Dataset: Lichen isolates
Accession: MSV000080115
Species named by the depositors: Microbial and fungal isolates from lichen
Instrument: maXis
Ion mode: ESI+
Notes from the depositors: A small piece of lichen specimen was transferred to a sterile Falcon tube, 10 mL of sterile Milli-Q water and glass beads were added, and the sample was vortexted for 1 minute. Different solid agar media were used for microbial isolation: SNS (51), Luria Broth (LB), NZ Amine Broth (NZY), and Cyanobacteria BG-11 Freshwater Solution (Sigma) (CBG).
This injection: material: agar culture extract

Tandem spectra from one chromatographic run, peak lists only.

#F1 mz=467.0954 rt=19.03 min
107.971; 0.07
128.036; 0.05
129.989; 0.05
158.969; 0.05
175.950; 0.06
177.129; 0.06
186.883; 0.05
226.948; 0.04
233.886; 0.06
265.964; 0.05
266.967; 0.06
269.778; 0.06
270.152; 0.05
302.908; 0.05
338.124; 0.05
362.733; 0.05
377.335; 0.05
378.949; 0.05
419.951; 0.05
425.936; 0.08
432.227; 0.05
447.412; 0.05
464.281; 0.05
464.431; 0.08
465.186; 0.06
465.377; 0.07
467.100; 1.00

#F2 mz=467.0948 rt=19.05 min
76.094; 0.04
135.085; 0.05
158.964; 0.03
183.937; 0.04
220.747; 0.04
221.143; 0.05
226.956; 0.05
234.190; 0.05
262.953; 0.04
265.969; 0.04
273.215; 0.04
280.240; 0.03
281.895; 0.05
294.952; 0.03
298.287; 0.05
354.142; 0.04
395.994; 0.05
397.307; 0.05
400.052; 0.03
423.196; 0.04
464.240; 0.05
464.388; 0.05
464.980; 0.04
465.253; 0.04
465.309; 0.06
465.382; 0.03
465.426; 0.03
467.102; 1.00

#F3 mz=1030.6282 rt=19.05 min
135.004; 0.04
158.962; 0.04
226.954; 0.11
265.972; 0.04
301.220; 0.04
335.159; 0.04
336.936; 0.05
337.133; 0.04
362.916; 0.05
385.244; 0.04
419.919; 0.04
441.295; 0.04
444.117; 0.04
485.305; 0.04
495.265; 0.04
571.112; 0.04
601.402; 0.04
603.913; 0.05
604.265; 0.04
613.385; 0.04
627.050; 0.04
674.449; 0.04
679.425; 0.04
685.436; 0.04
762.519; 0.04
793.075; 0.04
800.457; 0.05
826.981; 0.04
921.916; 0.04
968.856; 0.04
1009.688; 0.04
1012.612; 0.04
1025.696; 0.04
1026.870; 0.04
1027.861; 0.05
1030.637; 1.00

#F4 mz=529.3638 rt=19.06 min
93.061; 0.08
185.981; 0.06
226.937; 0.06
272.281; 0.06
290.088; 0.07
294.143; 0.06
420.890; 0.07
443.731; 0.06
463.261; 0.06
465.371; 0.06
469.321; 0.05
483.349; 0.05
500.349; 0.06
526.600; 0.06
526.813; 0.06
527.160; 0.06
527.208; 0.05
527.338; 0.07
527.816; 0.07
529.371; 1.00

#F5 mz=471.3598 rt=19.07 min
129.987; 0.03
158.964; 0.04
177.116; 0.02
190.855; 0.03
192.070; 0.02
217.098; 0.02
225.068; 0.02
243.942; 0.02
267.801; 0.02
268.903; 0.02
299.847; 0.02
301.138; 0.02
311.982; 0.02
337.079; 0.03
337.116; 0.02
358.836; 0.02
372.173; 0.02
381.328; 0.02
390.316; 0.03
396.359; 0.02
418.962; 0.02
427.268; 0.02
428.363; 0.02
430.921; 0.02
435.059; 0.02
467.102; 0.02
468.105; 0.14
468.374; 0.02
468.968; 0.02
469.099; 0.28
469.249; 0.02
469.327; 0.05
469.370; 0.04
469.792; 0.02
471.363; 1.00

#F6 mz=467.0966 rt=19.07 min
136.109; 0.03
152.055; 0.04
158.000; 0.03
163.073; 0.02
187.110; 0.02
215.129; 0.02
222.160; 0.03
226.949; 0.03
233.004; 0.03
262.986; 0.02
265.965; 0.06
270.168; 0.03
272.042; 0.02
297.158; 0.02
353.035; 0.02
365.134; 0.02
372.684; 0.03
377.324; 0.03
380.012; 0.03
397.204; 0.03
423.242; 0.03
428.289; 0.03
432.393; 0.03
433.205; 0.03
440.460; 0.03
442.350; 0.03
449.119; 0.02
449.385; 0.03
450.360; 0.02
456.999; 0.04
465.093; 0.02
465.213; 0.03
465.304; 0.03
465.376; 0.03
465.438; 0.02
467.102; 1.00

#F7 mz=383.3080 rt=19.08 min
81.916; 0.02
111.058; 0.02
112.012; 0.02
130.880; 0.02
134.840; 0.02
144.033; 0.03
166.163; 0.02
205.803; 0.02
211.933; 0.03
213.251; 0.03
217.101; 0.02
230.994; 0.02
232.112; 0.02
250.993; 0.02
259.098; 0.02
262.093; 0.02
263.202; 0.02
304.101; 0.02
308.711; 0.03
317.930; 0.02
324.339; 0.03
343.172; 0.02
344.139; 0.02
345.951; 0.02
364.913; 0.02
372.123; 0.03
377.448; 0.03
377.804; 0.02
381.196; 0.02
381.282; 0.04
383.313; 1.00

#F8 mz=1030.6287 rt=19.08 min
145.955; 0.05
181.120; 0.05
185.165; 0.05
219.112; 0.04
226.952; 0.13
265.957; 0.05
311.146; 0.06
315.217; 0.05
363.925; 0.05
368.263; 0.06
380.334; 0.05
406.043; 0.05
427.207; 0.05
437.183; 0.08
438.415; 0.05
441.264; 0.06
447.126; 0.05
501.161; 0.04
536.600; 0.04
573.346; 0.05
656.888; 0.05
669.394; 0.05
684.796; 0.05
794.259; 0.07
931.788; 0.05
963.636; 0.05
1003.470; 0.04
1007.187; 0.05
1024.843; 0.04
1025.691; 0.05
1025.851; 0.04
1026.678; 0.06
1027.811; 0.05
1027.865; 0.10
1028.057; 0.05
1030.642; 1.00

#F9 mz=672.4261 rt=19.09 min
156.017; 0.70
232.252; 0.75
233.172; 0.67
253.139; 0.65
256.319; 0.71
265.962; 0.70
316.273; 0.70
336.926; 0.62
341.236; 0.83
365.229; 0.76
420.907; 0.71
441.287; 0.87
442.299; 0.75
457.314; 0.71
465.226; 0.60
465.836; 0.68
478.137; 0.63
484.131; 0.62
512.154; 0.70
516.044; 0.87
537.403; 0.65
537.917; 1.00
618.613; 0.63
619.073; 0.75
630.965; 0.68
652.641; 0.67
657.636; 0.63
669.448; 0.83
669.538; 0.67
669.579; 0.71
669.632; 0.65
669.956; 1.00
670.424; 0.73
670.467; 1.00
670.620; 0.67
670.661; 0.67

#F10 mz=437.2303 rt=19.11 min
106.060; 0.29
244.917; 0.20
264.956; 0.21
300.969; 0.19
301.128; 0.23
316.308; 0.24
333.243; 0.29
339.280; 0.20
339.336; 0.46
357.356; 0.48
358.344; 0.23
369.251; 0.20
371.169; 0.20
395.394; 0.20
401.780; 0.26
405.230; 0.19
405.335; 0.21
405.371; 0.24
421.342; 0.21
434.255; 0.20
435.317; 0.25
435.367; 0.22
437.236; 1.00

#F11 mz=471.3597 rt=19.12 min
93.130; 0.01
126.982; 0.01
167.073; 0.01
181.114; 0.01
189.203; 0.01
197.139; 0.02
237.035; 0.01
265.965; 0.01
289.346; 0.01
294.939; 0.01
302.919; 0.01
303.182; 0.01
309.095; 0.01
324.056; 0.01
330.743; 0.01
356.656; 0.01
364.305; 0.01
372.802; 0.02
384.838; 0.01
389.479; 0.02
389.659; 0.01
401.005; 0.01
401.228; 0.01
424.967; 0.01
447.921; 0.01
450.892; 0.01
452.817; 0.01
453.783; 0.01
467.732; 0.01
468.099; 0.09
469.098; 0.11
469.294; 0.03
469.326; 0.05
469.380; 0.02
469.705; 0.01
471.365; 1.00

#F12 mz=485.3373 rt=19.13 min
315.161; 0.07
405.790; 0.06
414.334; 0.06
433.312; 0.06
441.298; 0.24
442.300; 0.37
443.306; 0.04
459.329; 0.06
463.381; 0.06
481.454; 0.05
482.274; 0.06
482.381; 0.07
485.344; 1.00

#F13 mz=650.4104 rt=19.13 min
84.922; 0.32
151.920; 0.37
174.091; 0.44
217.103; 0.61
229.129; 0.33
339.281; 0.49
340.287; 0.32
430.912; 0.34
446.158; 0.32
490.427; 0.43
513.434; 0.36
527.290; 0.39
597.402; 0.35
602.364; 0.42
605.529; 0.33
609.031; 0.33
610.968; 0.31
612.804; 0.35
612.927; 0.34
614.880; 0.36
627.923; 0.43
644.570; 0.32
646.614; 0.32
647.423; 1.00
647.560; 0.32
648.433; 0.59
648.574; 0.55

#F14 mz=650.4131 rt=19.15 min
158.964; 0.07
173.081; 0.08
217.105; 0.18
223.104; 0.07
226.944; 0.08
232.088; 0.07
251.163; 0.08
293.134; 0.08
297.278; 0.07
316.218; 0.07
332.734; 0.10
339.288; 0.06
341.368; 0.11
361.268; 0.08
362.927; 0.07
430.913; 0.09
437.790; 0.08
446.495; 0.07
447.913; 0.07
462.260; 0.08
503.275; 0.07
511.898; 0.07
587.804; 0.09
610.343; 0.08
626.050; 0.09
628.378; 0.07
633.592; 0.07
647.443; 0.24
647.543; 0.06
647.880; 0.07
647.926; 0.07
648.433; 0.17
648.531; 0.05
650.417; 1.00

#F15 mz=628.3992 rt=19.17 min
158.055; 0.30
158.960; 0.24
174.039; 0.25
185.120; 0.27
200.947; 0.22
206.150; 0.28
211.002; 0.24
218.924; 0.21
226.954; 0.27
233.175; 0.25
298.165; 0.31
312.294; 0.27
315.225; 0.25
319.189; 0.22
340.351; 0.29
341.373; 0.27
342.366; 0.48
369.770; 0.37
388.997; 0.22
426.969; 0.27
489.332; 0.23
501.430; 0.33
545.830; 0.31
556.493; 0.22
558.128; 0.32
563.317; 0.33
586.962; 0.24
603.295; 0.31
613.546; 0.22
622.973; 0.34
624.626; 1.00
624.977; 0.22
625.629; 0.64
626.395; 0.32
626.435; 0.33

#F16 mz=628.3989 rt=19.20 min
104.140; 0.05
139.020; 0.05
153.056; 0.06
213.143; 0.07
216.920; 0.06
217.099; 0.05
238.152; 0.07
243.944; 0.07
270.980; 0.07
311.290; 0.06
331.189; 0.06
337.134; 0.07
365.115; 0.05
405.165; 0.09
420.879; 0.06
442.308; 0.06
472.276; 0.05
492.042; 0.06
527.643; 0.06
539.204; 0.05
557.163; 0.05
573.794; 0.07
576.500; 0.05
587.477; 0.05
598.400; 0.05
625.314; 0.05
625.366; 0.05
625.580; 0.06
625.639; 0.06
626.508; 0.07
626.646; 0.08
626.883; 0.06
628.408; 1.00

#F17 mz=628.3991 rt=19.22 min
172.125; 0.06
174.076; 0.07
201.931; 0.06
207.102; 0.07
226.962; 0.06
276.155; 0.07
312.306; 0.07
319.050; 0.07
340.357; 0.05
386.997; 0.06
429.007; 0.07
490.931; 0.07
505.220; 0.07
545.969; 0.06
571.894; 0.06
574.310; 0.06
580.321; 0.09
586.397; 0.07
592.361; 0.06
594.139; 0.06
597.306; 0.06
598.893; 0.06
603.788; 0.09
606.736; 0.07
607.807; 0.07
617.446; 0.06
617.951; 0.06
624.379; 0.07
624.629; 0.16
625.384; 0.07
625.459; 0.06
625.931; 0.06
626.390; 0.06
626.505; 0.06
628.407; 1.00

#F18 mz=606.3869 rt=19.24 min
128.952; 0.03
158.960; 0.04
166.087; 0.03
173.075; 0.08
189.048; 0.05
189.127; 0.04
190.012; 0.04
226.950; 0.07
227.950; 0.04
251.133; 0.03
265.962; 0.05
289.185; 0.04
294.940; 0.03
304.967; 0.04
305.036; 0.03
317.778; 0.04
325.050; 0.04
337.131; 0.04
351.277; 0.04
355.075; 0.08
360.993; 0.06
401.939; 0.05
426.858; 0.05
458.286; 0.04
469.919; 0.06
472.874; 0.04
475.400; 0.04
499.363; 0.05
532.841; 0.04
549.355; 0.04
588.699; 0.04
597.034; 0.05
603.406; 0.23
603.921; 0.04
604.421; 0.15
606.394; 1.00

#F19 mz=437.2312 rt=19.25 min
149.020; 0.17
173.090; 0.15
217.859; 0.16
230.182; 0.13
231.195; 0.12
269.259; 0.10
301.212; 0.11
317.285; 0.12
320.869; 0.12
321.019; 0.12
321.332; 0.10
357.354; 0.24
359.384; 0.10
371.161; 0.12
383.314; 0.11
389.229; 0.10
413.505; 0.17
416.071; 0.15
434.035; 0.10
435.014; 0.10
435.217; 0.12
437.237; 1.00

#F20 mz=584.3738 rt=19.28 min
157.083; 0.02
158.968; 0.02
174.089; 0.02
187.091; 0.02
200.964; 0.02
221.153; 0.02
226.953; 0.03
226.995; 0.03
242.933; 0.02
301.234; 0.02
343.151; 0.02
377.212; 0.02
378.906; 0.02
383.243; 0.02
447.903; 0.03
451.404; 0.02
461.255; 0.02
547.350; 0.02
548.362; 0.02
552.297; 0.02
574.380; 0.02
581.919; 0.02
582.357; 0.02
582.404; 0.03
582.548; 0.02
582.862; 0.03
584.382; 1.00

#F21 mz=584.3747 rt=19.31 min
91.981; 0.05
140.958; 0.05
158.967; 0.07
174.935; 0.05
175.958; 0.04
197.109; 0.04
226.953; 0.15
227.964; 0.04
243.933; 0.04
263.971; 0.05
266.968; 0.06
297.889; 0.06
310.998; 0.04
362.922; 0.10
379.899; 0.05
401.930; 0.04
447.902; 0.06
460.084; 0.04
504.937; 0.05
546.572; 0.06
547.336; 0.06
551.217; 0.04
559.377; 0.05
565.301; 0.05
568.376; 0.06
573.388; 0.05
575.592; 0.05
581.381; 0.04
581.907; 0.07
582.301; 0.04
582.455; 0.05
582.544; 0.04
584.380; 1.00

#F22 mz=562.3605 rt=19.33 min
107.967; 0.03
158.964; 0.06
166.081; 0.03
186.125; 0.03
226.952; 0.08
263.131; 0.02
294.935; 0.02
301.158; 0.03
362.925; 0.05
410.285; 0.03
430.921; 0.07
443.301; 0.03
447.375; 0.03
475.447; 0.02
495.319; 0.04
503.351; 0.02
503.413; 0.03
515.218; 0.03
521.285; 0.02
528.334; 0.03
539.805; 0.03
548.445; 0.03
549.452; 0.03
551.366; 0.04
558.413; 0.02
558.606; 0.03
559.380; 0.11
559.517; 0.08
560.389; 0.07
560.468; 0.04
560.526; 0.04
562.368; 1.00

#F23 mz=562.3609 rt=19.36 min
158.963; 0.07
210.111; 0.04
226.948; 0.07
227.802; 0.04
280.270; 0.03
294.071; 0.03
294.932; 0.03
327.335; 0.03
362.932; 0.06
430.922; 0.04
439.736; 0.03
460.323; 0.03
471.380; 0.03
499.366; 0.03
515.867; 0.03
517.360; 0.03
548.509; 0.03
557.876; 0.03
559.384; 0.08
559.469; 0.06
559.521; 0.09
559.898; 0.02
560.394; 0.05
560.511; 0.04
560.734; 0.03
562.367; 1.00

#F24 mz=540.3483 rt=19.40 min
128.954; 0.03
129.984; 0.03
134.997; 0.03
158.964; 0.05
224.918; 0.03
226.952; 0.03
232.127; 0.04
254.235; 0.03
265.958; 0.05
283.280; 0.03
302.925; 0.03
337.126; 0.03
401.933; 0.03
404.896; 0.03
405.140; 0.03
441.294; 0.10
442.306; 0.03
454.775; 0.04
469.934; 0.04
471.233; 0.03
472.958; 0.04
479.186; 0.05
493.229; 0.03
496.297; 0.04
514.110; 0.04
525.153; 0.03
537.300; 0.04
537.397; 0.04
537.527; 0.03
537.572; 0.04
538.268; 0.03
538.368; 0.03
540.353; 1.00

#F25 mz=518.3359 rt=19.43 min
129.987; 0.03
144.073; 0.04
158.964; 0.04
210.120; 0.06
217.098; 0.04
232.136; 0.03
233.223; 0.04
243.222; 0.03
243.947; 0.04
261.127; 0.06
324.357; 0.03
329.214; 0.04
349.231; 0.03
358.353; 0.03
368.859; 0.03
370.182; 0.03
381.293; 0.05
382.308; 0.03
388.278; 0.04
409.338; 0.03
430.933; 0.03
436.982; 0.03
441.287; 0.03
447.891; 0.04
449.528; 0.03
451.192; 0.03
453.296; 0.04
457.164; 0.03
481.302; 0.03
482.822; 0.04
508.826; 0.04
515.255; 0.06
515.360; 0.05
516.103; 0.04
516.357; 0.08
518.341; 1.00

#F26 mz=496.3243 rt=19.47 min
49.975; 0.04
111.037; 0.04
155.100; 0.03
158.965; 0.11
226.953; 0.33
227.947; 0.04
228.955; 0.04
260.942; 0.04
276.159; 0.04
311.927; 0.03
362.929; 0.19
367.177; 0.04
377.257; 0.03
397.972; 0.04
430.339; 0.04
430.721; 0.03
430.917; 0.08
433.949; 0.04
441.295; 0.03
458.313; 0.03
460.305; 0.04
485.839; 0.03
486.972; 0.04
493.402; 0.03
493.439; 0.05
494.452; 0.05
494.558; 0.08
496.330; 1.00

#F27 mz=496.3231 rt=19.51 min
64.883; 0.01
158.965; 0.01
210.115; 0.01
210.897; 0.01
226.953; 0.19
294.940; 0.03
344.250; 0.01
362.927; 0.07
372.957; 0.01
373.214; 0.01
429.328; 0.01
430.910; 0.02
432.295; 0.01
441.293; 0.01
454.403; 0.01
455.324; 0.01
457.108; 0.01
462.248; 0.01
464.351; 0.01
485.330; 0.01
493.230; 0.01
493.402; 0.01
493.856; 0.01
494.397; 0.01
494.431; 0.01
494.553; 0.02
496.330; 1.00

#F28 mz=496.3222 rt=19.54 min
58.052; 0.05
133.848; 0.04
158.960; 0.07
210.114; 0.05
220.980; 0.04
226.951; 0.22
227.952; 0.04
241.115; 0.04
282.979; 0.04
294.942; 0.04
321.845; 0.05
339.179; 0.04
360.950; 0.04
362.711; 0.04
362.921; 0.10
375.254; 0.05
404.924; 0.05
418.928; 0.04
427.271; 0.04
430.288; 0.04
430.887; 0.04
431.383; 0.04
441.297; 0.08
449.789; 0.04
455.306; 0.06
456.147; 0.04
456.315; 0.11
477.418; 0.05
481.904; 0.04
494.397; 0.04
494.553; 0.05
496.326; 1.00

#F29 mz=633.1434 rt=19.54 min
136.121; 0.06
158.964; 0.24
173.078; 0.08
175.143; 0.06
217.101; 0.06
226.949; 0.28
228.954; 0.08
270.773; 0.07
294.245; 0.07
294.943; 0.08
298.308; 0.07
345.983; 0.06
359.122; 0.07
362.925; 0.24
395.274; 0.09
430.917; 0.26
430.962; 0.06
498.912; 0.10
562.804; 0.09
563.366; 0.06
568.835; 0.06
569.357; 0.08
573.773; 0.08
580.812; 0.08
581.321; 0.07
585.325; 0.07
600.367; 0.07
607.788; 0.08
608.564; 0.06
614.820; 0.08
629.587; 0.07
630.550; 0.06
631.134; 0.14
631.324; 0.06
631.437; 0.30
633.143; 1.00

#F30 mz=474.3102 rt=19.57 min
210.108; 0.06
226.949; 0.04
270.972; 0.04
337.927; 0.04
371.155; 0.04
405.136; 0.04
431.301; 0.05
437.781; 0.06
439.286; 0.05
457.309; 0.04
464.727; 0.06
471.099; 0.04
471.268; 0.04
471.329; 0.05
472.201; 0.04
472.275; 0.04
472.318; 0.04
474.313; 1.00
